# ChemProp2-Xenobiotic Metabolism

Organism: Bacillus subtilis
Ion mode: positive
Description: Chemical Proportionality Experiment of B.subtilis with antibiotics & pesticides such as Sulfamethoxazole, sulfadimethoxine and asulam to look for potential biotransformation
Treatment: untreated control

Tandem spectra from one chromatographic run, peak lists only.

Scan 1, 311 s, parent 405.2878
major (> 20 %):
74.0971
moderate (5–20 %):
56.0502 74.0243 75.0270 166.0533 185.1597 341.2881
minor (≤ 5 %):
57.0536 57.0707 75.1004 102.0556 147.1855 149.0271 167.0571 183.1626 295.2812

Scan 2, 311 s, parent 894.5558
major (> 20 %):
74.0971 183.1624 185.1593 403.2908
moderate (5–20 %):
147.1860 219.2613 292.2277 401.2923
minor (≤ 5 %):
75.1002 180.7898 294.2247 405.2874

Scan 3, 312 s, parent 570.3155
major (> 20 %):
74.0971 132.0553 134.0522
moderate (5–20 %):
86.0971 96.0789 133.0855 171.0919 183.1624 205.1440 227.2002 241.1210
minor (≤ 5 %):
57.0706 59.0498 80.9480 87.8653 89.0603 94.8731 118.8726 205.1953 239.7705 519.1698 535.2229

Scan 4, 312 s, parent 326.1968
major (> 20 %):
171.0141 237.0975 303.1806
moderate (5–20 %):
153.0036 155.0191 194.0301 221.1024
minor (≤ 5 %):
57.0707 80.9482 137.0089 219.0874 260.1140

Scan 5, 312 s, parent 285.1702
major (> 20 %):
155.0191 171.0140
moderate (5–20 %):
153.0037 221.1027 237.0972
minor (≤ 5 %):
137.0082 194.0293

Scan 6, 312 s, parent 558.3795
major (> 20 %):
74.0971
moderate (5–20 %):
57.0706 133.1014
minor (≤ 5 %):
149.0962

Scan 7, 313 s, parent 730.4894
major (> 20 %):
74.0971 183.1624
moderate (5–20 %):
147.1857 185.1594
minor (≤ 5 %):
292.2282

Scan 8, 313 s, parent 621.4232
major (> 20 %):
74.0970 183.1623
moderate (5–20 %):
147.1857 185.1592

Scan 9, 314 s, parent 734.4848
major (> 20 %):
74.0971 183.1624 185.1594
moderate (5–20 %):
147.1856
minor (≤ 5 %):
75.1005 184.1656 292.2294 294.2245 405.2883

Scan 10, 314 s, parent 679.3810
major (> 20 %):
74.0971 132.0552 183.1623
moderate (5–20 %):
96.0788 134.0523 205.1442 241.1212 243.1179 350.1870 352.1820
minor (≤ 5 %):
147.1858 185.1591 207.1422

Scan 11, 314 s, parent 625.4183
major (> 20 %):
74.0971 183.1626 185.1593
moderate (5–20 %):
147.1861 217.9214
minor (≤ 5 %):
75.1004

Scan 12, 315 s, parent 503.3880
major (> 20 %):
56.0502 74.0243 74.0971 166.0534 366.3007
moderate (5–20 %):
57.0705 59.0499 75.0270 149.0269 320.2943
minor (≤ 5 %):
62.9825 79.9665 102.0557 206.0029 322.2606 412.2931 430.2939

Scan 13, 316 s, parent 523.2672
major (> 20 %):
523.2668
moderate (5–20 %):
59.0498 74.0970
minor (≤ 5 %):
109.0463 242.8432 303.3239 375.1813

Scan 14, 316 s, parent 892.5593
major (> 20 %):
74.0971 183.1624 401.2944
moderate (5–20 %):
147.1855 185.1596 292.2277 403.2910
minor (≤ 5 %):
294.2258 303.3374 892.5641

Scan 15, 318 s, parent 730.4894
major (> 20 %):
74.0971 183.1624
moderate (5–20 %):
147.1856 185.1594 292.2275
minor (≤ 5 %):
294.2272 401.2928 403.2904

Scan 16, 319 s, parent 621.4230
major (> 20 %):
74.0971 183.1624
moderate (5–20 %):
147.1857 185.1594 621.4164

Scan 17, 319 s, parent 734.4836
major (> 20 %):
74.0971 183.1624 185.1593
moderate (5–20 %):
147.1857
minor (≤ 5 %):
75.1005 184.1661 294.2256

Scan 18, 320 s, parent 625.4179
major (> 20 %):
74.0971 183.1624 185.1593
moderate (5–20 %):
147.1857 217.8171
minor (≤ 5 %):
75.1003 184.1659

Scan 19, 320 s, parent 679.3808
major (> 20 %):
74.0971 132.0552 183.1625
moderate (5–20 %):
96.0789 134.0521 185.1588 205.1443 241.1210 243.1184 350.1872 352.1819
minor (≤ 5 %):
147.1854 207.1412

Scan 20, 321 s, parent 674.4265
major (> 20 %):
74.0971 183.1625
moderate (5–20 %):
80.9485 147.1858 185.1595
minor (≤ 5 %):
52.9251 59.0499 82.9327 149.0538 281.2978 292.2248

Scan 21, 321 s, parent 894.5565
major (> 20 %):
74.0971 183.1625 185.1595 403.2912
moderate (5–20 %):
147.1859 292.2280 294.2250 401.2945 405.2890
minor (≤ 5 %):
184.1661 221.7695 221.7916

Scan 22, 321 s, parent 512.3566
major (> 20 %):
74.0971 183.1625
moderate (5–20 %):
89.0603 147.1855 185.1593
minor (≤ 5 %):
57.0707 59.0497 133.0864 133.1012 149.0964

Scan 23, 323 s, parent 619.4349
major (> 20 %):
74.0971 183.1623 619.4388
minor (≤ 5 %):
147.1856 154.8525 437.2370

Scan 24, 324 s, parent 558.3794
major (> 20 %):
74.0971
moderate (5–20 %):
57.0706 133.1014
minor (≤ 5 %):
85.0653 149.0963 171.1017

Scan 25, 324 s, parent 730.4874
major (> 20 %):
74.0971 183.1624
moderate (5–20 %):
147.1857 185.1594 255.2321
minor (≤ 5 %):
292.2283 403.2915

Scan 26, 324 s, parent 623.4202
major (> 20 %):
74.0971 183.1625 185.1595
moderate (5–20 %):
147.1857
minor (≤ 5 %):
59.0499

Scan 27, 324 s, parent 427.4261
major (> 20 %):
74.0971
moderate (5–20 %):
57.0707 60.9540 303.3324 367.9646

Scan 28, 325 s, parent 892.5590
major (> 20 %):
74.0971 183.1625 401.2941
moderate (5–20 %):
147.1860 185.1593 292.2285 403.2925
minor (≤ 5 %):
294.2268

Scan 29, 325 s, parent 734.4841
major (> 20 %):
74.0971 183.1625 185.1595
moderate (5–20 %):
147.1857
minor (≤ 5 %):
75.1005 184.1664 294.2253

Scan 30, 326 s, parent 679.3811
major (> 20 %):
74.0971 132.0552 183.1625
moderate (5–20 %):
96.0790 134.0524 205.1445 217.2571 241.1210 243.1181 350.1869 352.1846
minor (≤ 5 %):
101.0601 147.1858 185.1597 207.1416 303.3210

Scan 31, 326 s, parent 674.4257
major (> 20 %):
74.0971 183.1625
moderate (5–20 %):
59.0499 101.0603 147.1854 185.1598
minor (≤ 5 %):
57.0706 61.0411 73.0289 80.9486 96.0121 237.9781 292.2303 303.3274 320.8019 656.5504

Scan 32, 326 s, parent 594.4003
major (> 20 %):
74.0971
moderate (5–20 %):
57.0706 59.0499 153.0910 218.2195 218.2448
minor (≤ 5 %):
81.0319 135.0847 183.1650 303.3160 412.7990

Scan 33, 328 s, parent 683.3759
major (> 20 %):
74.0971 132.0553 134.0523
moderate (5–20 %):
59.0501 96.0790 147.1860 183.1614 185.1592 205.1445 207.1413 243.1168 352.1840 354.1819 507.2709
minor (≤ 5 %):
75.9332 111.9037 241.1208 245.1162 469.2002

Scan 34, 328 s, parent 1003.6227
major (> 20 %):
74.0971 183.1624 185.1593 401.2927 403.2918
moderate (5–20 %):
147.1857 292.2278 405.2863
minor (≤ 5 %):
184.1657 294.2256 303.3344 533.5949 540.0798 593.3533 598.8275 623.0793

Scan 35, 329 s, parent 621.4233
major (> 20 %):
74.0971 183.1624
moderate (5–20 %):
147.1857 185.1594

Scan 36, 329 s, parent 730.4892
major (> 20 %):
74.0971 183.1624
moderate (5–20 %):
147.1857 185.1594
minor (≤ 5 %):
292.2281 294.2249 401.2938 403.2906

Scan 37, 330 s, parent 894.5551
major (> 20 %):
74.0971 183.1625 185.1594 403.2916
moderate (5–20 %):
147.1857 292.2284 294.2251 401.2939
minor (≤ 5 %):
184.1652 405.2879

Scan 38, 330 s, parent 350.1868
major (> 20 %):
74.0971 132.0552
moderate (5–20 %):
96.0787

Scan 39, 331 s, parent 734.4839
major (> 20 %):
74.0971 183.1624 185.1594
moderate (5–20 %):
147.1857
minor (≤ 5 %):
75.1003 184.1657 294.2253

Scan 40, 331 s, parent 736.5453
major (> 20 %):
74.0971 185.1593
moderate (5–20 %):
57.0706 183.1625 495.2662
minor (≤ 5 %):
75.1005 147.1856 383.1412 439.2053 551.3276 607.3954

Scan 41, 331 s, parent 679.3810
major (> 20 %):
74.0971 132.0552 134.0523 183.1625
moderate (5–20 %):
59.0499 96.0789 147.1859 185.1594 205.1442 241.1210 243.1180 350.1858 352.1837
minor (≤ 5 %):
57.0706 117.0911 207.1409

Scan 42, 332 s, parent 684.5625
major (> 20 %):
74.0971
moderate (5–20 %):
57.0706 132.0558 134.0524
minor (≤ 5 %):
89.0601 133.0857 135.0558 183.1617 303.3215

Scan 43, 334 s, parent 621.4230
major (> 20 %):
74.0971 183.1624
moderate (5–20 %):
147.1857 185.1593

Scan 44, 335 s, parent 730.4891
major (> 20 %):
74.0971 183.1624
moderate (5–20 %):
147.1857 185.1593
minor (≤ 5 %):
59.0499 292.2283 294.2249 401.2943 403.2916

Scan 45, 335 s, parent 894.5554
major (> 20 %):
74.0971 183.1625 185.1593 403.2908
moderate (5–20 %):
147.1857 292.2280 294.2256 401.2942 405.2912
minor (≤ 5 %):
184.1660 217.9310

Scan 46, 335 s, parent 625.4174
major (> 20 %):
74.0971 183.1625 185.1593
moderate (5–20 %):
147.1857
minor (≤ 5 %):
75.1002 303.3280

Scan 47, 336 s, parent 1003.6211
major (> 20 %):
74.0971 183.1624 185.1589 401.2937 403.2924
moderate (5–20 %):
147.1857 292.2280 405.2913
minor (≤ 5 %):
95.8860 117.8721 153.9482 264.7674 328.2833 380.9308 922.9250

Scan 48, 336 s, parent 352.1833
major (> 20 %):
74.0971 96.0788 132.0552 134.0522
minor (≤ 5 %):
163.0078

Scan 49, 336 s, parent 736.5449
major (> 20 %):
74.0971 183.1625 185.1594
moderate (5–20 %):
57.0706 147.1858
minor (≤ 5 %):
59.0498 75.1003 184.1650 186.1621 294.2259 303.3376 439.2040 495.2646

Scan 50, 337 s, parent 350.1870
major (> 20 %):
74.0971 132.0553
moderate (5–20 %):
96.0789
minor (≤ 5 %):
57.0706 220.2301 220.2546

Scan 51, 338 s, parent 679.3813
major (> 20 %):
74.0971 132.0552 134.0523
moderate (5–20 %):
96.0789 183.1623 205.1445 241.1209 243.1180 350.1868 352.1844
minor (≤ 5 %):
147.1858 185.1590 207.1416

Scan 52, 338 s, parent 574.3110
major (> 20 %):
74.0971 132.0551 134.0522
moderate (5–20 %):
57.0706 96.0787 185.1589 207.1413
minor (≤ 5 %):
75.1004 133.0591 135.0564 183.1626 205.1452 243.1173 245.1141 303.3269

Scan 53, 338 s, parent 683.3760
major (> 20 %):
74.0971 132.0552 134.0522 183.1622
moderate (5–20 %):
96.0788 147.1855 185.1593 205.1445 207.1416 241.1196 243.1179 245.1151 352.1845 354.1815
minor (≤ 5 %):
57.0706 75.1001 303.3405

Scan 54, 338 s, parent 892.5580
major (> 20 %):
74.0971 183.1624 401.2938
moderate (5–20 %):
147.1855 185.1592 292.2281 403.2908

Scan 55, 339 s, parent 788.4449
major (> 20 %):
74.0971 132.0551 183.1625 350.1858
moderate (5–20 %):
59.0498 101.0603 134.0526 147.1855 184.1646 185.1594 205.1439 241.1213 243.1178 303.3281 352.1839
minor (≤ 5 %):
55.9873 59.9812 75.1002 186.1620 370.1171 647.1584

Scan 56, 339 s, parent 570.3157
major (> 20 %):
74.0971 132.0552 134.0523
moderate (5–20 %):
89.0603 96.0788 183.1620 205.1446 241.1213
minor (≤ 5 %):
133.0862 147.1860 185.1599 207.1416 243.1172

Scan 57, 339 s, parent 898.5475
major (> 20 %):
74.0970 183.1623 185.1593 405.2881
moderate (5–20 %):
132.0555 147.1853 184.1658 294.2240 303.3297 403.2898
minor (≤ 5 %):
75.1008 78.9968 286.2799 296.2224 351.1866 433.3831 524.5428 861.0980

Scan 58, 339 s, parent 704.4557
major (> 20 %):
74.0970 183.1623 218.2324
moderate (5–20 %):
155.1321 185.1588 303.3303 501.5143
minor (≤ 5 %):
72.8817 147.1851 208.2005 274.0240

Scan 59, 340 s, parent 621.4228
major (> 20 %):
74.0971 183.1624
moderate (5–20 %):
147.1857 185.1594

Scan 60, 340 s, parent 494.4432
major (> 20 %):
74.0971 217.2317
moderate (5–20 %):
57.0707 217.2583 303.3306
minor (≤ 5 %):
79.9056 82.0663 305.1209 377.7397

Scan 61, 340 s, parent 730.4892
major (> 20 %):
74.0971 183.1624
moderate (5–20 %):
147.1857 185.1594
minor (≤ 5 %):
292.2282 294.2254 401.2939 403.2912

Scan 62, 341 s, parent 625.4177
major (> 20 %):
74.0971 183.1624 185.1593
moderate (5–20 %):
147.1858
minor (≤ 5 %):
75.1003 217.9439

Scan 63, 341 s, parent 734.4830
major (> 20 %):
74.0971 183.1624 185.1593
moderate (5–20 %):
147.1856
minor (≤ 5 %):
59.0499 75.1004 184.1662 294.2260
